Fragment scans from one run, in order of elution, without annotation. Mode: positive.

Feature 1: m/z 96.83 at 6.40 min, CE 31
m=55.03 i=12
m=68.47 i=11
m=69.13 i=100
m=79.01 i=37
m=97.19 i=13

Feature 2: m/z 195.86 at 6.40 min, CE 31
m=163.95 i=100
m=181.77 i=1

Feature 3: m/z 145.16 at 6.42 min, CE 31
m=85.12 i=45
m=86.13 i=3
m=98.43 i=2
m=99.09 i=22
m=101.08 i=1
m=103.18 i=2
m=127.03 i=100
m=128.16 i=1

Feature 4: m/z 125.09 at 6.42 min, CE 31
m=93.12 i=11
m=107.04 i=100
m=125.06 i=9

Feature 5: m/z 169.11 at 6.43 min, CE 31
m=107.13 i=8
m=109.22 i=6
m=123.12 i=15
m=124.08 i=4
m=125.08 i=4
m=126.18 i=4
m=127.15 i=3
m=136.13 i=5
m=136.97 i=53
m=140.22 i=9
m=141.13 i=57
m=150.22 i=15
m=151.08 i=100
m=152.06 i=10

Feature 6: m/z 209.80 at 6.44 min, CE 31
m=124.02 i=2
m=139.12 i=10
m=163.06 i=12
m=164.04 i=9
m=167.07 i=9
m=177.25 i=13
m=177.95 i=100
m=179.91 i=5
m=181.09 i=3
m=181.99 i=7
m=191.11 i=8
m=192.09 i=9
m=193.04 i=2
m=195.81 i=2

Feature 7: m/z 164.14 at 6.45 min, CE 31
m=89.14 i=1
m=105.08 i=2
m=107.12 i=5
m=117.97 i=23
m=119.04 i=2
m=131.94 i=100
m=133.16 i=4
m=133.98 i=56
m=135.00 i=3
m=136.09 i=2
m=145.08 i=2
m=146.05 i=2
m=147.05 i=1
m=149.88 i=5

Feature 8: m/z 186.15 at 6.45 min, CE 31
m=110.06 i=100
m=111.14 i=12
m=123.21 i=10
m=139.11 i=17
m=140.17 i=21
m=141.04 i=14
m=143.10 i=14
m=153.99 i=31
m=155.03 i=11
m=157.11 i=27
m=167.05 i=99
m=168.22 i=63
m=169.06 i=72
m=170.04 i=45

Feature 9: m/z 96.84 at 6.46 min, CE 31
m=55.06 i=19
m=68.25 i=43
m=69.22 i=100
m=79.18 i=94
m=97.15 i=20

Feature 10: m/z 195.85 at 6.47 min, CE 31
m=163.94 i=100

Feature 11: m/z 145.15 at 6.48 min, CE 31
m=84.23 i=1
m=85.14 i=38
m=86.12 i=2
m=98.10 i=2
m=99.09 i=26
m=100.18 i=1
m=101.05 i=1
m=103.16 i=3
m=127.03 i=100
m=128.05 i=1

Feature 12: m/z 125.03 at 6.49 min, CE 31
m=93.05 i=11
m=107.04 i=100
m=125.06 i=10

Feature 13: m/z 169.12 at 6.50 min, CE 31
m=107.08 i=7
m=109.15 i=4
m=122.09 i=3
m=123.09 i=15
m=124.10 i=3
m=125.09 i=3
m=126.16 i=3
m=136.32 i=4
m=136.97 i=28
m=140.14 i=7
m=141.14 i=48
m=149.02 i=3
m=150.95 i=100
m=152.18 i=6

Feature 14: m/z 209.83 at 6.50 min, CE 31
m=139.09 i=6
m=150.10 i=1
m=153.01 i=1
m=163.03 i=12
m=164.06 i=7
m=166.02 i=1
m=167.15 i=7
m=177.87 i=100
m=179.94 i=2
m=181.16 i=2
m=182.11 i=4
m=191.01 i=5
m=192.06 i=5
m=195.80 i=2

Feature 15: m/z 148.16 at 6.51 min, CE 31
m=88.18 i=5
m=101.11 i=12
m=102.11 i=48
m=119.19 i=1
m=120.21 i=1
m=121.14 i=19
m=129.08 i=53
m=130.08 i=100
m=131.08 i=2

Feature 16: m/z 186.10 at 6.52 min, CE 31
m=110.06 i=97
m=123.14 i=11
m=126.18 i=11
m=139.10 i=20
m=140.13 i=19
m=143.10 i=18
m=153.14 i=13
m=153.99 i=24
m=157.11 i=29
m=158.11 i=14
m=167.06 i=100
m=168.14 i=50
m=169.04 i=74
m=169.99 i=73

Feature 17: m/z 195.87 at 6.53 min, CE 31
m=164.04 i=100
m=181.72 i=1

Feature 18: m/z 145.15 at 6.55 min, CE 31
m=84.10 i=1
m=85.14 i=40
m=86.15 i=3
m=98.03 i=2
m=99.09 i=26
m=101.98 i=1
m=103.17 i=2
m=127.01 i=100

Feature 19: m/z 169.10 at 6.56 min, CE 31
m=107.10 i=9
m=109.22 i=6
m=122.41 i=5
m=123.12 i=15
m=125.06 i=3
m=126.17 i=4
m=136.37 i=3
m=137.08 i=27
m=140.21 i=7
m=141.12 i=60
m=149.03 i=4
m=150.39 i=23
m=151.08 i=100
m=152.12 i=8

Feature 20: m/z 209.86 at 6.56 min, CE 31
m=139.06 i=6
m=163.07 i=12
m=164.00 i=6
m=166.26 i=1
m=167.14 i=5
m=177.87 i=100
m=179.99 i=3
m=181.26 i=2
m=182.02 i=2
m=191.09 i=5
m=192.14 i=4
m=195.30 i=1

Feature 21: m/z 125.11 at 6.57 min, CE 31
m=93.07 i=11
m=97.19 i=2
m=107.02 i=100
m=125.05 i=10

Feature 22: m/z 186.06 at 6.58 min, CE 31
m=95.17 i=10
m=110.13 i=87
m=120.00 i=13
m=123.21 i=14
m=139.16 i=18
m=140.13 i=17
m=143.10 i=18
m=153.09 i=11
m=154.07 i=23
m=157.11 i=26
m=167.09 i=100
m=168.21 i=51
m=169.07 i=63
m=170.05 i=99

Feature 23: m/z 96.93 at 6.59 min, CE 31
m=55.12 i=3
m=69.14 i=19
m=70.08 i=1
m=79.05 i=100
m=79.96 i=2
m=97.03 i=4

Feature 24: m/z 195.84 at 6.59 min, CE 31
m=164.05 i=100

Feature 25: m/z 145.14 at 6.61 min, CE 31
m=84.27 i=1
m=85.10 i=39
m=86.12 i=2
m=99.03 i=26
m=103.16 i=2
m=127.03 i=100
m=128.21 i=2

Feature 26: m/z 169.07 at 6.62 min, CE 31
m=107.19 i=9
m=109.15 i=5
m=122.22 i=3
m=123.16 i=17
m=124.19 i=2
m=125.07 i=3
m=126.08 i=2
m=137.03 i=25
m=140.23 i=8
m=141.21 i=55
m=149.04 i=3
m=150.24 i=16
m=151.06 i=100
m=152.06 i=7

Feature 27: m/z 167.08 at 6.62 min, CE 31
m=120.09 i=32
m=121.15 i=36
m=123.12 i=6
m=124.20 i=5
m=125.14 i=5
m=134.01 i=7
m=135.04 i=100
m=138.12 i=13
m=139.05 i=15
m=140.20 i=4
m=148.18 i=10
m=149.03 i=39
m=150.15 i=6
m=152.92 i=6

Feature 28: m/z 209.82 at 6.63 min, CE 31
m=139.07 i=5
m=153.11 i=1
m=163.10 i=15
m=164.02 i=7
m=167.13 i=5
m=177.91 i=100
m=179.22 i=1
m=180.03 i=2
m=181.10 i=2
m=182.05 i=3
m=191.08 i=5
m=192.08 i=5
m=193.05 i=1
m=195.45 i=1

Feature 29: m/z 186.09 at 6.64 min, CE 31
m=110.11 i=72
m=111.07 i=10
m=120.10 i=12
m=123.13 i=11
m=139.12 i=17
m=140.12 i=18
m=143.08 i=18
m=153.98 i=15
m=157.03 i=26
m=158.13 i=9
m=167.11 i=92
m=168.25 i=55
m=169.08 i=62
m=170.09 i=100

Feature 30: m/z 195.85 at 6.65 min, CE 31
m=164.05 i=100
m=181.80 i=1

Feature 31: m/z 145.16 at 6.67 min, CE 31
m=85.10 i=33
m=86.17 i=2
m=98.33 i=2
m=99.11 i=28
m=102.00 i=1
m=103.20 i=1
m=127.04 i=100

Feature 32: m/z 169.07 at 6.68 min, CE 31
m=107.12 i=7
m=109.22 i=4
m=122.28 i=3
m=123.12 i=14
m=124.12 i=2
m=125.15 i=2
m=126.07 i=3
m=137.03 i=17
m=140.29 i=8
m=141.12 i=52
m=142.05 i=2
m=150.25 i=13
m=151.08 i=100
m=152.07 i=5

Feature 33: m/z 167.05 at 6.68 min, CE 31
m=120.06 i=51
m=121.20 i=48
m=123.10 i=10
m=124.07 i=8
m=125.15 i=7
m=134.02 i=10
m=134.96 i=100
m=136.00 i=6
m=138.09 i=22
m=139.06 i=23
m=148.23 i=17
m=149.09 i=53
m=150.16 i=6
m=152.86 i=7

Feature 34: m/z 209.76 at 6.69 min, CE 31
m=139.08 i=5
m=153.12 i=1
m=163.00 i=15
m=164.01 i=8
m=167.09 i=4
m=177.90 i=100
m=180.04 i=2
m=181.15 i=1
m=182.04 i=4
m=191.13 i=4
m=192.05 i=4
m=193.10 i=1
m=194.71 i=1
m=195.72 i=2

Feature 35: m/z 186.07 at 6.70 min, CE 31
m=104.13 i=10
m=110.11 i=84
m=120.11 i=12
m=123.21 i=10
m=139.17 i=21
m=140.14 i=16
m=143.11 i=19
m=153.05 i=12
m=154.03 i=14
m=157.10 i=28
m=167.09 i=100
m=168.08 i=43
m=169.03 i=72
m=170.10 i=98

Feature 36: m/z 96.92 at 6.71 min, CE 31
m=55.07 i=3
m=68.36 i=2
m=69.20 i=9
m=79.13 i=100

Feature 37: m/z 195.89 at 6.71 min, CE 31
m=164.06 i=100
m=178.04 i=1

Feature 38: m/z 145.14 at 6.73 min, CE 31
m=85.12 i=42
m=86.21 i=3
m=98.37 i=3
m=99.07 i=24
m=102.04 i=1
m=103.20 i=2
m=126.19 i=3
m=127.03 i=100
m=128.15 i=1

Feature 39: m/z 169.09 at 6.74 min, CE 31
m=107.14 i=7
m=109.21 i=6
m=122.19 i=2
m=123.14 i=16
m=124.19 i=3
m=125.18 i=2
m=126.08 i=3
m=137.06 i=13
m=140.26 i=7
m=141.13 i=71
m=149.01 i=2
m=150.32 i=18
m=151.10 i=100
m=152.12 i=6

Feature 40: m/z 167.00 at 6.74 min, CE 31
m=120.08 i=70
m=121.09 i=72
m=123.18 i=16
m=124.21 i=9
m=125.16 i=11
m=134.02 i=15
m=135.06 i=100
m=136.11 i=8
m=137.29 i=8
m=138.15 i=28
m=139.13 i=36
m=148.07 i=20
m=149.05 i=85
m=150.12 i=11

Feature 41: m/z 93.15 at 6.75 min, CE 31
m=57.09 i=8
m=61.01 i=1
m=75.08 i=100

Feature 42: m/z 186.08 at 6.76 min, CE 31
m=95.07 i=10
m=104.07 i=10
m=110.10 i=85
m=111.16 i=10
m=120.10 i=12
m=123.19 i=11
m=139.17 i=20
m=140.12 i=15
m=142.92 i=21
m=157.09 i=27
m=167.07 i=94
m=168.21 i=59
m=169.11 i=72
m=170.03 i=100

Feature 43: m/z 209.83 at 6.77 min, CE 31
m=139.15 i=5
m=163.04 i=15
m=164.01 i=7
m=166.17 i=1
m=167.12 i=6
m=168.22 i=1
m=177.93 i=100
m=179.26 i=1
m=180.07 i=2
m=181.23 i=2
m=182.16 i=2
m=191.12 i=4
m=192.16 i=5
m=195.71 i=2

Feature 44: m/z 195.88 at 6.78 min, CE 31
m=151.03 i=1
m=163.94 i=100
m=167.12 i=1
m=168.10 i=1
m=177.08 i=3
m=178.07 i=3
m=181.67 i=2

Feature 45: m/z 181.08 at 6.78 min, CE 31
m=112.19 i=2
m=132.31 i=4
m=133.16 i=57
m=134.15 i=90
m=135.13 i=25
m=148.99 i=100
m=151.03 i=2
m=152.10 i=15
m=153.10 i=4
m=154.05 i=2
m=161.06 i=2
m=162.10 i=13
m=163.08 i=21
m=164.13 i=3

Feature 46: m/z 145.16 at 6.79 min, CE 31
m=85.14 i=40
m=86.19 i=3
m=98.37 i=3
m=99.09 i=25
m=102.01 i=1
m=103.12 i=2
m=127.03 i=100
m=128.06 i=2

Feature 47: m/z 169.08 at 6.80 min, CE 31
m=107.20 i=8
m=109.10 i=5
m=122.05 i=3
m=123.13 i=16
m=125.06 i=2
m=126.14 i=2
m=136.11 i=1
m=137.01 i=8
m=140.26 i=8
m=141.12 i=64
m=148.92 i=2
m=150.20 i=16
m=151.09 i=100
m=152.13 i=6

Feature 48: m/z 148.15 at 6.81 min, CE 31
m=87.28 i=1
m=88.09 i=4
m=101.12 i=10
m=102.13 i=46
m=119.21 i=1
m=120.44 i=3
m=121.09 i=23
m=129.10 i=47
m=130.08 i=100
m=131.16 i=5

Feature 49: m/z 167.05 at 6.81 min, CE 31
m=107.16 i=8
m=120.10 i=78
m=121.10 i=89
m=123.07 i=13
m=124.18 i=9
m=125.15 i=9
m=134.04 i=14
m=134.97 i=63
m=136.12 i=10
m=138.11 i=36
m=139.10 i=45
m=148.12 i=25
m=149.03 i=100
m=150.14 i=18

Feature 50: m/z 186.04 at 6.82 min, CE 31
m=95.12 i=12
m=104.15 i=8
m=110.10 i=61
m=120.08 i=10
m=123.16 i=11
m=139.10 i=16
m=140.12 i=11
m=143.00 i=18
m=157.18 i=20
m=158.20 i=9
m=167.12 i=71
m=168.16 i=35
m=169.05 i=53
m=170.10 i=100

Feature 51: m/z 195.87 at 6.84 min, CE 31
m=149.08 i=2
m=150.14 i=1
m=151.06 i=2
m=152.11 i=1
m=154.07 i=1
m=163.98 i=100
m=167.27 i=2
m=168.17 i=2
m=177.10 i=4
m=178.07 i=6
m=179.12 i=2
m=181.71 i=2

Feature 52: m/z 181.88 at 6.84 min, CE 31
m=123.19 i=2
m=133.14 i=49
m=134.16 i=100
m=135.12 i=43
m=136.10 i=6
m=140.16 i=2
m=148.99 i=31
m=150.06 i=4
m=153.15 i=4
m=154.16 i=12
m=162.10 i=4
m=163.07 i=10
m=164.03 i=15
m=165.01 i=2

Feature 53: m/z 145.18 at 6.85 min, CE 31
m=85.16 i=46
m=86.13 i=3
m=98.32 i=2
m=99.11 i=27
m=102.11 i=2
m=103.19 i=2
m=127.05 i=100
m=128.15 i=2

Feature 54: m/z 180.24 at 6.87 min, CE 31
m=132.23 i=4
m=133.09 i=69
m=134.13 i=100
m=135.16 i=23
m=137.13 i=2
m=138.09 i=3
m=145.07 i=3
m=147.98 i=3
m=151.03 i=11
m=152.08 i=27
m=153.14 i=4
m=161.22 i=10
m=162.10 i=38
m=163.06 i=67

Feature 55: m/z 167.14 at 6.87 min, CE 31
m=105.07 i=6
m=107.09 i=11
m=120.08 i=66
m=121.16 i=78
m=123.10 i=14
m=124.10 i=10
m=125.12 i=11
m=134.97 i=37
m=138.20 i=22
m=139.09 i=34
m=140.20 i=8
m=148.05 i=18
m=149.05 i=100
m=150.03 i=18

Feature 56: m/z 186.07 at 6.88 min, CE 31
m=95.12 i=9
m=104.03 i=13
m=110.15 i=49
m=111.16 i=8
m=120.08 i=15
m=123.14 i=9
m=139.13 i=15
m=140.19 i=9
m=143.08 i=15
m=157.11 i=17
m=167.12 i=70
m=168.17 i=35
m=169.05 i=56
m=170.08 i=100

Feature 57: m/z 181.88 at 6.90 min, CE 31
m=133.14 i=49
m=134.15 i=100
m=135.10 i=41
m=136.10 i=7
m=140.19 i=2
m=149.01 i=22
m=150.10 i=2
m=153.09 i=4
m=154.09 i=14
m=160.91 i=2
m=161.99 i=3
m=163.13 i=12
m=164.10 i=17
m=165.08 i=2

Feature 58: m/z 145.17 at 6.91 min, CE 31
m=85.15 i=41
m=86.13 i=3
m=98.23 i=2
m=99.08 i=24
m=102.07 i=2
m=103.20 i=3
m=127.03 i=100
m=128.06 i=1

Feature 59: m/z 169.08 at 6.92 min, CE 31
m=107.22 i=7
m=109.23 i=8
m=122.13 i=3
m=123.11 i=16
m=124.16 i=3
m=125.10 i=2
m=126.08 i=2
m=137.12 i=3
m=140.13 i=8
m=141.13 i=55
m=142.09 i=1
m=150.23 i=14
m=151.08 i=100
m=152.09 i=6

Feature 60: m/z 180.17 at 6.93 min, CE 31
m=123.08 i=3
m=132.26 i=8
m=133.16 i=77
m=134.15 i=100
m=135.13 i=27
m=137.08 i=3
m=138.11 i=4
m=144.97 i=4
m=151.01 i=31
m=152.09 i=32
m=153.13 i=6
m=161.06 i=10
m=162.08 i=49
m=163.10 i=85

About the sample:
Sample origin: Rattus norvegicus
MS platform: Thermo Q Exactive Orbitrap
This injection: method: positive mode, reversed phase C18-PFP; material: brain tissue; chromatography: Reversed phase; ACE Excel 2 C18-PFP (100 x 2.1mm, 2um)
Project: Cocaine administration and withdrawal
Repository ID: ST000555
